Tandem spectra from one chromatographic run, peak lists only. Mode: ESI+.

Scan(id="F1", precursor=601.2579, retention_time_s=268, peaks=[(133.0836,10000),(299.1326,9502),(89.0602,5840),(124.0805,5425),(102.0671,5112),(80.0561,4680),(177.1088,4016),(221.1348,3354),(168.1028,2568),(175.0920,2133),(155.0952,1553),(190.1170,1490),(265.1634,1387),(301.1566,1263),(188.1002,1221),(287.1235,1118),(146.0838,1097),(555.2630,1097),(357.2737,1077),(254.1387,1035),(166.0768,994),(246.9768,994),(529.2118,994),(557.7123,973),(599.2833,973),(148.8634,952),(300.1396,952),(581.0671,931)])

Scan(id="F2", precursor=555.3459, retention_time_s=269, peaks=[(529.2091,10000),(355.2583,7759),(530.2085,6147),(413.2350,4517),(373.2686,4136),(133.0846,4080),(431.2386,3701),(177.1081,3662),(511.1966,3416),(493.1801,3018),(395.2230,2922),(414.2323,2561),(89.0569,2505),(396.2217,2334),(531.2117,2201),(494.1947,2125),(356.2641,2030),(512.1912,1954),(432.2458,1783),(168.0994,1594),(349.1653,1461),(374.2778,1461),(146.0931,1348),(357.2687,1348),(215.1763,1328),(513.1968,1328),(431.1987,1310),(337.2512,1271)])

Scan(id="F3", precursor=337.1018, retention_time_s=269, peaks=[(337.0980,10000),(319.1782,1918),(301.1697,1605),(203.1014,1409),(165.0859,1252),(302.1757,1213),(245.1477,1037),(331.2133,939),(107.0846,842),(137.0960,743),(302.0954,724),(83.0874,665),(191.0973,665),(283.1690,665),(139.1064,646),(315.0630,607),(165.9743,587),(278.1044,587),(93.0733,568),(160.9382,548),(187.1086,509),(189.0833,489),(205.1158,489),(149.0048,470),(197.1225,470),(177.0894,450),(189.1223,450),(235.1016,450)])

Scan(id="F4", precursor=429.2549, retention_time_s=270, peaks=[(429.2547,10000),(306.1522,1361),(427.2672,1266),(420.1843,1044),(213.0429,1013),(297.2160,1013),(190.0184,949),(301.1610,949),(426.7077,949),(295.1356,886),(313.1186,886),(138.9964,854),(328.2133,854),(162.1266,823),(355.2626,823),(180.0849,791),(224.9331,791),(280.1138,791),(256.1970,759),(409.3357,759),(201.1510,728),(336.0590,728),(400.7407,728),(427.2159,728),(177.1335,696),(183.0536,696),(302.1502,696),(411.3314,696)])

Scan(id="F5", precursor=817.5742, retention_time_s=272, peaks=[(355.2573,10000),(373.2686,5190),(356.2611,2556),(817.5739,2400),(374.2707,1346),(799.5616,823),(391.2776,710),(213.1600,441),(357.2632,435),(337.2497,423),(800.5678,364),(245.1513,316),(255.2045,291),(227.1753,241),(241.1907,234),(781.5467,230),(247.1666,215),(319.2379,201),(801.5791,178),(392.2814,167),(145.0992,163),(273.1815,161),(375.2759,161),(121.1003,142),(209.1362,142),(211.1455,138),(355.1948,134),(181.1205,125)])

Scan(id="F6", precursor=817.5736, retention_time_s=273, peaks=[(355.2575,10000),(373.2668,7070),(817.5717,3191),(356.2592,2479),(374.2705,1663),(337.2452,900),(799.5598,784),(319.2405,753),(159.1148,680),(183.1128,680),(213.1591,649),(373.2221,617),(357.2611,575),(313.2113,565),(391.2806,544),(233.1471,492),(801.5650,492),(227.1732,460),(411.1833,429),(193.0453,397),(371.2529,397),(718.1169,397),(353.2475,387),(586.2176,387),(710.3607,377),(475.0870,366),(738.0784,366),(803.2783,366)])

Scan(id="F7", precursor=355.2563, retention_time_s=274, peaks=[(355.2585,10000),(107.0892,1066),(199.1411,982),(131.0880,946),(159.1131,898),(133.0973,814),(213.1626,814),(193.1257,803),(337.2438,790),(185.1279,767),(211.1462,731),(157.1003,707),(161.1251,707),(227.1758,695),(353.2282,695),(249.1766,671),(221.1430,647),(254.2009,575),(201.1483,479),(287.1956,479),(175.1509,455),(121.0975,431),(319.2355,431),(119.0621,407),(174.1330,395),(109.1027,383),(303.0784,383),(312.9140,383)])

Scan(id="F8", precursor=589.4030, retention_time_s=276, peaks=[(343.1620,10000),(180.0987,9541),(301.1490,6538),(303.1630,5215),(344.1619,4333),(439.3513,3308),(440.3539,2330),(587.2775,2253),(468.2548,1630),(466.2239,1410),(421.3397,1313),(149.1310,1294),(302.1557,1294),(465.2221,1227),(464.2079,1083),(181.1009,1006),(346.1851,978),(469.2502,949),(177.1084,815),(81.0700,806),(462.1942,786),(299.1350,729),(140.0648,719),(381.3127,719),(304.1655,690),(207.1704,681),(119.0828,671),(159.1158,671)])

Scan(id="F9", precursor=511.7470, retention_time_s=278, peaks=[(500.2377,10000),(500.7428,6924),(501.2427,2124),(481.0860,1158),(335.0230,1094),(279.0367,1017),(149.1308,965),(425.0834,965),(261.0294,901),(491.7260,824),(203.0242,798),(511.7498,785),(482.0873,759),(175.1461,656),(135.1027,630),(492.2470,618),(293.0103,553),(170.9906,540),(134.1040,528),(447.8725,528),(486.1794,528),(339.2794,515),(483.1043,515),(191.0222,502),(109.1002,476),(497.1346,476),(497.2216,476),(501.7417,476)])

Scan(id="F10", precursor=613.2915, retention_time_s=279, peaks=[(613.2920,10000),(313.1483,9380),(202.0790,6001),(311.1294,3943),(325.1469,2761),(303.1644,2686),(180.1003,1996),(323.1342,1996),(611.2753,1418),(326.1450,1350),(413.2341,1324),(511.1999,1294),(493.1873,1132),(314.1511,1070),(431.2440,1014),(190.0786,983),(188.0662,977),(343.1611,908),(490.2251,908),(301.1472,858),(172.9408,721),(203.0843,678),(552.2240,653),(154.9309,647),(367.1605,628),(279.1457,622),(395.2174,591),(512.2052,591)])

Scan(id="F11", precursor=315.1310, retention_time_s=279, peaks=[(180.0991,10000),(240.0489,4573),(303.1645,3740),(258.0588,2922),(301.1504,2430),(124.0743,1587),(181.1014,1411),(149.0579,1158),(222.0379,1058),(204.0294,983),(166.0841,957),(120.0799,907),(138.0893,881),(168.0313,806),(178.0519,718),(242.0659,718),(222.0179,592),(134.0936,579),(122.0579,554),(223.0430,554),(196.0605,491),(135.1073,479),(161.0479,466),(212.1467,390),(81.0359,365),(129.0119,365),(263.0562,353),(286.0718,353)])

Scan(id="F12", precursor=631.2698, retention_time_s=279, peaks=[(631.2665,10000),(365.1332,8037),(629.2510,7593),(347.1227,3965),(506.1907,2986),(345.1021,2920),(508.2029,2581),(327.0963,2345),(366.1350,2260),(303.1655,2196),(180.0980,2111),(343.1577,2090),(363.1221,2068),(133.0841,1982),(387.1277,1982),(222.1088,1876),(240.0478,1855),(400.1252,1813),(224.0578,1748),(359.1121,1727),(301.1512,1685),(345.1733,1685),(348.1239,1407),(347.1947,1343),(89.0651,1322),(259.0649,1322),(401.1307,1300),(377.1267,1279)])

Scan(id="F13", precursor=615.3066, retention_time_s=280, peaks=[(615.3075,10000),(313.1464,9106),(613.2910,5059),(202.0793,4917),(325.1466,4626),(314.1506,1952),(511.1936,1626),(180.0984,1370),(311.1345,1294),(323.1276,1033),(490.2214,961),(413.2301,908),(303.1605,815),(190.0790,804),(493.1888,745),(203.0831,704),(367.1599,669),(431.2423,638),(326.1505,603),(365.1273,544),(529.2124,454),(146.0553,423),(552.2202,413),(368.1582,406),(512.2056,399),(312.1351,381),(188.0588,378),(213.9685,374)])

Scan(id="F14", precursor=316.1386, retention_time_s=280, peaks=[(180.0981,10000),(303.1631,2598),(240.0521,1780),(258.0589,1151),(301.1515,1093),(181.0997,898),(149.0570,870),(304.1705,676),(222.0410,590),(122.0584,538),(204.0259,424),(124.0754,418),(166.0859,418),(302.1508,406),(120.0778,372),(196.0576,338),(214.0704,338),(255.1631,338),(121.0858,298),(241.0518,286),(242.0652,280),(209.0782,263),(210.0408,258),(160.0372,252),(276.1151,252),(212.0598,246),(254.0743,246),(211.2116,235)])

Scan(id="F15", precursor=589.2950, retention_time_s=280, peaks=[(180.0985,10000),(303.1643,5815),(301.1485,3127),(343.1603,2874),(468.2424,1957),(344.1663,1168),(164.0676,731),(466.2270,714),(181.1017,629),(304.1682,575),(124.0736,533),(302.1529,378),(469.2464,260),(467.2289,259),(122.0582,206),(285.1545,188),(589.2951,177),(120.0806,173),(136.0733,168),(138.0887,161),(211.1200,115),(345.1642,114)])

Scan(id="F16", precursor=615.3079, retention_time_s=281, peaks=[(615.3099,10000),(313.1472,6655),(613.2910,5630),(202.0801,4153),(325.1473,3044),(511.1998,2051),(413.2313,1865),(490.2243,1307),(529.2065,1273),(314.1516,1188),(311.1304,1132),(146.0545,985),(431.2422,980),(493.1793,876),(414.2315,838),(180.0977,824),(303.1604,762),(323.1307,696),(326.1512,649),(512.2082,644),(195.9550,606),(213.9668,554),(367.1618,535),(395.2221,535),(612.2722,454),(552.2211,435),(190.0828,417),(203.0860,417)])

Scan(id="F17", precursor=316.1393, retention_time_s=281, peaks=[(180.0977,10000),(124.0739,2903),(149.0577,2666),(303.1666,2566),(240.0484,2502),(181.1010,1918),(301.1472,1544),(222.0425,1221),(258.0614,1146),(255.1541,971),(196.0583,934),(122.0612,859),(316.1423,797),(228.0509,747),(246.1494,710),(178.0500,660),(120.0796,648),(134.0986,648),(274.1139,610),(166.0842,511),(237.1356,498),(138.0893,473),(227.1793,473),(160.0429,461),(204.0303,448),(257.1533,448),(179.9364,411),(281.0756,386)])

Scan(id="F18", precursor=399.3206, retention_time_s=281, peaks=[(381.3067,10000),(399.3181,6675),(382.3104,2705),(145.0968,1951),(180.0991,1685),(121.0987,1619),(346.2226,1287),(138.0848,1175),(227.1708,1064),(120.0857,975),(147.1153,953),(157.0939,931),(213.1584,931),(107.9364,909),(173.1281,909),(397.2365,798),(146.0986,776),(274.2257,776),(358.1590,776),(379.3020,776),(128.0785,754),(286.0907,754),(338.2041,754),(127.1104,732),(363.3005,732),(159.1215,710),(260.2053,710),(189.1334,687)])

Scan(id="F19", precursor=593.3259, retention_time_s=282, peaks=[(303.1646,10000),(180.0986,8057),(593.3272,2250),(468.2428,2166),(343.1597,1984),(304.1678,1943),(301.1504,1785),(344.1663,1010),(591.3088,966),(181.1014,958),(469.2465,741),(164.0684,594),(124.0746,580),(302.1539,352),(466.2295,338),(305.1694,220),(345.1700,189),(138.0900,150),(285.1531,130),(182.1059,117)])

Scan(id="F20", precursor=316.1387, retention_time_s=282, peaks=[(180.0993,10000),(240.0520,2756),(303.1628,2563),(301.1492,1942),(124.0746,1670),(149.0596,1378),(258.0616,1165),(134.0919,990),(196.0606,971),(222.0469,912),(242.0516,893),(121.0979,835),(201.0693,835),(138.0877,815),(214.0674,718),(164.1053,699),(204.0322,699),(229.1407,699),(166.0858,660),(193.1745,660),(255.1529,641),(182.0992,621),(224.0584,602),(230.8888,602),(257.0758,602),(200.1114,583),(235.0198,583),(136.0097,544)])

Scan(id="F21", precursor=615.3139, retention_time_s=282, peaks=[(511.1956,10000),(615.3074,7739),(413.2315,7158),(493.1881,5630),(202.0805,5576),(313.1476,4900),(512.1985,4160),(395.2170,3420),(613.2968,3396),(431.2387,3210),(325.1468,2668),(529.2078,1995),(172.9397,1902),(530.2100,1902),(136.9197,1888),(552.2227,1849),(414.2350,1704),(195.9533,1625),(311.1361,1321),(213.9645,1295),(161.1261,1149),(432.2454,1149),(314.1440,1083),(190.9500,872),(491.2285,859),(494.1821,859),(89.0596,845),(513.2139,806)])

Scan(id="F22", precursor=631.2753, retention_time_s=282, peaks=[(631.2754,10000),(629.2632,4299),(365.1298,3840),(343.1657,2053),(222.1095,1981),(347.1272,1884),(508.2072,1715),(509.1591,1715),(357.2812,1643),(629.3843,1401),(429.1957,1377),(348.1238,1281),(133.0865,1232),(240.0468,1232),(272.0750,1232),(452.1770,1232),(325.1505,1160),(506.2097,1135),(524.1994,1135),(511.2152,1111),(300.1364,1087),(254.0648,1014),(294.0851,1014),(399.1191,1014),(629.1241,991),(345.0983,966),(471.1989,942),(571.2587,942)])

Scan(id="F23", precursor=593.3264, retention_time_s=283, peaks=[(180.0987,10000),(303.1653,9893),(343.1596,2524),(593.3251,2059),(304.1674,1930),(301.1512,1897),(468.2422,1698),(344.1647,1359),(181.1009,1135),(591.3130,987),(469.2473,798),(164.0677,743),(124.0751,649),(466.2263,553),(302.1511,453),(345.1767,338),(305.1689,288),(166.0829,224),(138.0920,205),(303.1078,195),(285.1522,192),(470.2461,192),(122.0587,183),(291.1672,177),(467.2377,177),(211.1163,156),(121.0859,152),(120.0834,148)])

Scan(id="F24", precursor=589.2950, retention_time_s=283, peaks=[(180.0990,10000),(303.1651,7251),(343.1595,3875),(301.1510,3374),(468.2424,2499),(344.1677,2339),(466.2266,952),(302.1545,846),(124.0736,819),(589.2980,800),(304.1680,758),(181.1019,709),(587.2775,685),(164.0675,495),(511.2125,427),(467.2354,419),(122.0577,411),(469.2494,396),(89.0597,370),(464.2221,366),(179.0890,286),(457.3536,278),(211.1165,274),(347.1946,251),(285.1548,240),(226.1420,232),(95.0868,221),(360.1866,213)])

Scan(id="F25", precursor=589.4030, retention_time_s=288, peaks=[(439.3529,10000),(421.3401,7319),(343.1604,6084),(440.3576,4985),(180.0996,4231),(303.1648,3723),(301.1519,1810),(422.3434,1790),(423.3531,1755),(587.2784,1427),(201.1604,1132),(468.2399,1104),(207.1719,1070),(409.3414,953),(457.3520,947),(344.1635,912),(89.0597,837),(155.0954,803),(466.2279,754),(441.3572,741),(571.3857,741),(464.2174,734),(163.1471,665),(173.1284,659),(177.1592,652),(175.1481,638),(159.1149,583),(93.0688,542)])

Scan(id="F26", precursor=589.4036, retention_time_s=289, peaks=[(439.3529,10000),(343.1600,7446),(421.3409,4624),(440.3547,3145),(180.0982,2764),(587.2848,2278),(422.3434,1971),(344.1620,1643),(303.1644,1389),(301.1461,1284),(468.2433,1090),(423.3516,1031),(115.0398,911),(219.1708,896),(133.0981,836),(185.1282,762),(571.3846,695),(424.3550,665),(225.1514,650),(97.0274,642),(199.1450,635),(466.2266,620),(299.1371,598),(465.2094,598),(161.1301,590),(203.1733,583),(467.2360,568),(343.1073,560)])

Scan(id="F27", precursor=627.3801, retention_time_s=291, peaks=[(627.3837,10000),(624.0220,5938),(146.0936,2000),(89.0575,1613),(345.1054,1333),(625.0240,1204),(585.2734,1097),(90.0614,1075),(177.1102,968),(257.7663,946),(613.8354,925),(615.7791,903),(559.7006,839),(357.2807,796),(452.1724,774),(362.2287,753),(120.0392,731),(197.0943,731),(236.0578,731),(352.6894,731),(355.2983,731),(168.0858,710),(228.7813,710),(432.5108,710),(561.6574,710),(571.0668,710),(608.2603,710),(587.4726,688)])

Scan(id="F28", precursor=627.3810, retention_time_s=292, peaks=[(627.3795,10000),(624.0314,3779),(246.9782,1578),(297.1250,1436),(177.1133,1316),(295.6915,1148),(625.0336,1100),(187.9514,1077),(515.2166,1005),(478.0134,885),(524.1143,885),(248.9694,861),(497.1805,861),(616.9763,861),(243.9475,814),(457.9825,814),(475.9678,789),(201.0986,765),(154.0595,742),(560.0240,742),(133.0852,718),(210.1152,718),(395.9673,718),(591.0243,718),(303.1732,694),(424.3102,694),(258.0554,670),(357.2679,670)])

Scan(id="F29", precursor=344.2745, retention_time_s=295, peaks=[(344.2743,10000),(85.0299,2419),(285.2036,993),(325.2507,433),(312.1981,260),(333.6711,240),(194.9895,213),(331.1265,213),(306.0596,207),(86.0317,200),(123.9896,187),(145.0973,187),(195.0184,173),(309.0067,173),(97.1001,167),(280.1631,160),(323.9754,160),(342.2430,160),(121.0643,153),(187.0958,153),(308.1790,153),(144.1078,147),(202.1797,147),(255.1447,147),(160.0726,140),(216.9443,140),(229.1131,140),(282.8773,140)])

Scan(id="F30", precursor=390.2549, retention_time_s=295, peaks=[(388.2958,10000),(355.2634,5430),(390.2584,5327),(85.0303,4365),(373.2690,4124),(331.1956,1821),(135.0827,1753),(249.0832,1443),(295.7462,1306),(85.0688,1237),(355.9521,1203),(162.1046,1168),(146.0466,1134),(253.9096,1100),(261.0977,1100),(351.1779,1100),(177.1192,1065),(165.1220,1031),(346.1741,1031),(95.0172,997),(109.0664,997),(181.1175,997),(301.0966,962),(309.2528,962),(211.1467,928),(259.1586,928),(144.0955,894),(95.0783,859)])

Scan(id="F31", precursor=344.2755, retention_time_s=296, peaks=[(344.2737,10000),(85.0293,2969),(285.1973,724),(325.2522,362),(342.2547,334),(86.0347,217),(207.9551,201),(106.0421,189),(138.0428,189),(158.0979,178),(300.9329,178),(309.2055,178),(240.2332,173),(77.0080,167),(166.9381,167),(331.1096,167),(128.0703,156),(157.0817,150),(327.2648,139),(110.0967,134),(163.0636,134),(257.2146,128),(105.0675,123),(230.0794,123),(253.1038,123),(276.1441,123),(232.9263,117),(314.9826,117)])

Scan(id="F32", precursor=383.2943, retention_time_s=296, peaks=[(85.0300,10000),(383.2968,8022),(144.0981,3163),(323.1739,2260),(313.1955,2091),(308.2705,1921),(334.2300,1864),(350.9805,1864),(105.0669,1808),(124.1183,1808),(365.3223,1808),(151.1063,1696),(159.1147,1696),(265.1125,1696),(279.9991,1696),(322.1019,1696),(341.1434,1696),(214.9141,1639),(310.1806,1639),(249.1867,1582),(298.9875,1582),(299.0550,1582),(211.1151,1526),(123.1153,1469),(140.9883,1469),(147.1153,1413),(203.1125,1413),(295.1571,1413)])

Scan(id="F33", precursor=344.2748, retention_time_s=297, peaks=[(344.2763,10000),(85.0289,1836),(285.1988,526),(342.2475,363),(219.1984,179),(95.0898,167),(247.0063,134),(207.0255,125),(164.0692,113),(212.9884,113),(306.9404,113),(312.9041,113),(122.0309,108),(144.1014,108),(146.9930,108),(278.8977,108),(305.1239,108),(137.0193,96),(323.1388,96),(328.1133,96),(134.9853,92),(199.1233,92),(203.0535,88),(215.1001,88),(321.1566,88),(341.1833,88),(77.0052,83),(183.1661,83)])

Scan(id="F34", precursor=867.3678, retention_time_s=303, peaks=[(453.1617,10000),(454.1600,2563),(437.1917,2333),(455.1586,1692),(453.0655,1128),(689.2947,1102),(381.1634,897),(452.5506,897),(728.2114,897),(759.1817,846),(806.5892,820),(534.9506,769),(651.2206,769),(452.3738,743),(556.7235,743),(625.7945,743),(373.2018,718),(452.0811,692),(673.9572,692),(277.0775,641),(481.6812,641),(528.9864,641),(723.2282,641),(790.5261,641),(828.2737,641),(268.8521,615),(581.2754,615),(566.2656,590)])

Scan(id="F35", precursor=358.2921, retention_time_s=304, peaks=[(358.2904,10000),(85.0293,3010),(356.2756,2219),(339.2197,1384),(180.0961,1296),(86.0314,1055),(327.1210,945),(201.1315,879),(224.9360,879),(342.1943,835),(119.0833,769),(150.0734,769),(295.1148,769),(195.1692,725),(341.1764,725),(228.1135,703),(288.9191,659),(355.1881,659),(177.1623,637),(221.1454,615),(310.8908,615),(138.1353,593),(299.2149,593),(149.1209,571),(169.1573,571),(323.0667,571),(271.1224,549),(278.9606,549)])

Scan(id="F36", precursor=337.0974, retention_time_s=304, peaks=[(126.0213,10000),(257.1958,8126),(197.0234,7291),(204.9314,7080),(331.2085,7080),(258.9894,6668),(168.0907,6457),(314.0141,6251),(324.0962,6251),(335.2109,6251),(298.1253,5834),(176.9653,5417),(179.0847,5209),(323.0149,5209),(335.2646,5000),(180.9267,4791),(305.2220,4791),(232.8979,4583),(242.9173,4374),(335.2964,4374),(131.0829,4166),(213.0386,3957),(303.0322,3957),(219.0413,3749),(227.9119,3749),(332.9216,3334)])

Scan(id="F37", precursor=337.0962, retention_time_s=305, peaks=[(337.0976,10000),(282.0700,985),(318.1903,936),(324.1346,911),(250.0803,837),(261.1508,665),(320.1631,640),(273.8902,616),(303.0041,591),(310.9280,591),(154.0186,566),(140.0667,542),(266.1642,542),(319.1515,542),(161.1287,517),(245.9456,517),(174.8741,493),(215.1784,493),(307.0778,493),(136.0063,468),(215.0710,468),(310.8806,468),(240.0458,443),(318.1377,419),(326.1293,394)])

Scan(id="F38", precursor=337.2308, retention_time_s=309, peaks=[(337.2295,10000),(335.2116,7245),(331.2122,4960),(242.0537,2836),(265.1345,2441),(261.9424,2364),(164.0291,2206),(335.1268,2206),(84.0820,2127),(225.0205,2047),(304.9781,2047),(318.2181,2047),(245.1430,1969),(319.2447,1890),(134.9970,1811),(161.0460,1811),(251.1851,1811),(314.1493,1811),(126.0203,1732),(180.1043,1732),(259.0510,1732),(275.0450,1732),(313.8845,1732),(316.1422,1732),(265.1894,1654),(314.0874,1654),(324.1339,1654),(213.0132,1496)])

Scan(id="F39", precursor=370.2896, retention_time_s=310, peaks=[(370.2911,10000),(85.0330,2737),(368.1821,1368),(347.9968,1238),(368.2694,1140),(346.9954,1108),(307.9872,1075),(339.2147,1075),(84.0808,1042),(288.1504,1010),(77.0071,977),(151.0159,945),(206.1489,945),(273.1078,945),(343.2454,945),(350.1351,945),(358.9379,945),(297.9342,912),(178.8882,880),(316.0186,880),(336.1406,880),(217.0295,847),(236.0573,847),(85.0687,814),(150.0140,814),(317.9886,814),(344.2250,814),(360.0298,814)])

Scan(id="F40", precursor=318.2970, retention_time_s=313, peaks=[(318.2983,10000),(283.2804,1975),(300.2861,1975),(252.2682,1793),(316.2743,1671),(312.8500,1216),(306.0464,1185),(297.1333,1064),(131.0822,942),(282.2706,912),(83.0489,881),(234.0896,881),(243.9611,851),(95.0474,821),(132.9616,821),(237.0244,760),(253.2680,760),(255.1171,760),(299.1410,760),(175.0258,729),(228.8923,729),(225.0577,699),(245.2468,699),(80.9505,669),(132.0677,669),(195.1234,669),(225.0894,669),(264.2710,669)])

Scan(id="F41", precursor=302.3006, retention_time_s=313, peaks=[(302.2986,10000),(300.2831,1663),(267.2164,1108),(116.9863,897),(124.0805,897),(283.2726,897),(274.8978,844),(149.0929,792),(281.1215,765),(85.0228,712),(292.0754,712),(294.1669,712),(171.0948,686),(164.9821,660),(248.9145,660),(106.0852,634),(154.9433,634),(295.8531,634),(83.0828,580),(197.0461,554),(264.9964,554),(199.1124,528),(95.0857,475),(180.1001,475),(241.9720,475),(190.9289,449)])

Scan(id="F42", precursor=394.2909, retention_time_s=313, peaks=[(392.2772,10000),(394.2924,9009),(85.0299,4863),(333.1974,2157),(134.1090,1986),(250.0368,1335),(233.1881,1301),(331.1655,1199),(121.0998,1165),(183.1987,1165),(350.9729,1165),(347.1357,1130),(313.2747,1027),(119.0888,959),(293.1383,959),(352.1252,959),(121.0649,925),(241.1774,925),(362.1551,925),(321.1356,856),(110.0711,822),(385.8452,822),(195.1163,788),(269.1324,788),(271.2296,788),(347.1867,788),(392.2216,788),(191.1719,753)])

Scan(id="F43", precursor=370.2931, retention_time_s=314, peaks=[(370.2905,10000),(85.0294,4194),(356.2123,3853),(368.2597,2610),(311.2263,1926),(310.1784,1366),(268.2607,1097),(135.1135,1000),(247.9260,903),(270.9274,903),(144.0972,805),(331.2112,805),(83.0906,781),(101.0802,781),(217.7740,781),(322.1585,707),(203.1360,683),(329.9492,683),(136.0762,659),(187.0047,659),(192.8854,659),(198.0499,659),(244.1214,659),(249.0956,659),(309.3806,659),(161.1283,634),(183.9456,634),(250.9828,634)])

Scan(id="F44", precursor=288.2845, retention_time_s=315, peaks=[(270.2761,10000),(271.2811,911),(234.0827,663),(114.0615,600),(122.9741,559),(258.1286,559),(213.1220,538),(267.1477,518),(269.2716,518),(271.1424,497),(250.2482,476),(255.1813,476),(268.2649,476),(84.0857,414),(222.9925,414),(241.2661,414),(123.0844,373),(196.9352,373),(253.2614,373),(189.1218,352),(240.8981,352)])

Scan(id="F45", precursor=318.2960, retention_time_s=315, peaks=[(318.2955,10000),(282.2745,1267),(300.2910,1178),(265.2634,1022),(253.2805,1000),(237.0119,956),(257.1542,822),(223.1702,800),(160.9224,756),(316.2718,733),(221.1301,689),(286.0207,667),(194.7661,645),(252.2654,645),(270.2794,622),(95.0448,600),(198.0269,555),(95.0865,511),(192.9360,511),(251.0201,467),(107.0858,444),(257.0015,444),(165.0684,422),(266.8890,422),(286.9280,422),(276.1615,400),(282.7227,400),(313.2041,400)])

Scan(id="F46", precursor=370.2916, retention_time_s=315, peaks=[(370.2917,10000),(85.0273,2057),(356.2054,1292),(132.0115,1138),(269.2692,1006),(329.2130,1006),(144.0947,897),(340.1802,875),(293.2139,853),(278.9384,788),(95.0503,744),(351.1305,744),(133.0977,722),(147.1217,722),(164.1057,722),(228.9696,722),(328.0307,700),(340.2346,700),(306.9298,635),(360.0035,635),(137.0936,613),(273.0289,613),(197.9798,591),(203.1415,591),(128.0074,569),(159.1182,569),(179.0825,569),(229.1953,569)])

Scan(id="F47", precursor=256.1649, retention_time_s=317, peaks=[(233.1276,10000),(206.1088,3433),(224.1239,2534),(242.1307,2281),(245.1442,1843),(229.1548,1636),(256.1668,1544),(220.1474,1198),(234.1262,1198),(162.1075,1037),(238.1560,968),(247.1559,968),(121.0646,922),(172.0917,898),(207.1142,898),(140.0622,806),(131.0893,760),(170.9908,760),(194.8287,760),(252.9722,760),(182.0960,737),(159.1158,668),(197.0471,668),(147.0771,645),(178.1043,622),(186.0987,622),(189.1559,622),(200.1085,622)])

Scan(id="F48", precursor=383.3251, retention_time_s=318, peaks=[(383.3250,10000),(365.3177,1989),(127.1098,1688),(215.1754,1520),(135.1194,1257),(381.2385,1163),(83.0873,1032),(81.0719,957),(189.1570,957),(162.0090,938),(111.1144,882),(147.1130,844),(358.0623,769),(255.2071,751),(145.0636,732),(109.1002,694),(133.0977,694),(365.8995,694),(205.1974,657),(285.1647,657),(380.9471,657),(129.0989,638),(161.1269,638),(160.1282,619),(175.1428,619),(185.1443,619),(147.0797,600),(213.1575,600)])

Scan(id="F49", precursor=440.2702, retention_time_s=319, peaks=[(299.2550,10000),(438.3225,4790),(300.2564,3223),(383.3304,2169),(384.3323,1807),(149.1300,1326),(366.2857,1205),(202.1615,1175),(117.9973,1054),(402.3239,1024),(432.1622,1024),(192.0905,964),(338.9070,964),(406.1357,964),(437.3249,964),(177.1299,934),(243.2383,934),(175.1436,903),(172.1189,873),(216.0604,873),(258.2272,873),(161.1312,844),(219.1780,844),(277.1436,844),(366.3490,844),(176.1495,813),(189.1642,813),(435.1285,813)])

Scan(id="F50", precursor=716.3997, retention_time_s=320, peaks=[(693.3831,10000),(675.3708,3992),(711.3899,3799),(694.3912,3562),(712.4036,2032),(557.3485,1840),(695.4055,1543),(235.0055,1202),(174.9839,1039),(177.0069,979),(158.9940,905),(109.1010,831),(145.0996,831),(144.9791,771),(676.3690,771),(558.3580,742),(161.1344,668),(193.0011,638),(545.3329,638),(693.2693,638),(561.3360,623),(696.4253,579),(133.0833,564),(505.6575,534),(543.4378,534),(166.0870,504),(501.6839,504),(677.4123,504)])

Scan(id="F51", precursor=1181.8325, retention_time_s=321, peaks=[(423.3570,10000),(441.3676,6646),(424.3615,2937),(442.3742,1625),(203.1757,1215),(189.1617,969),(591.4175,947),(425.3623,850),(177.1615,815),(405.3399,735),(217.1938,724),(1181.8220,718),(207.1708,713),(365.3143,633),(723.4611,604),(205.1897,582),(201.1564,547),(187.1462,525),(1050.7938,490),(221.1896,479),(423.2876,468),(443.3734,428),(406.3502,405),(173.1264,388),(231.2052,388),(423.2314,382),(1049.8007,382),(229.1949,365)])

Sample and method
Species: Homo sapiens
Acquired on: impact
Material: feces
Time: day 6
Method: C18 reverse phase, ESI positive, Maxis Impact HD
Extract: ethanol-water (9:1)
Clinical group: healthy
Title: Malawi Legume Study
Accession: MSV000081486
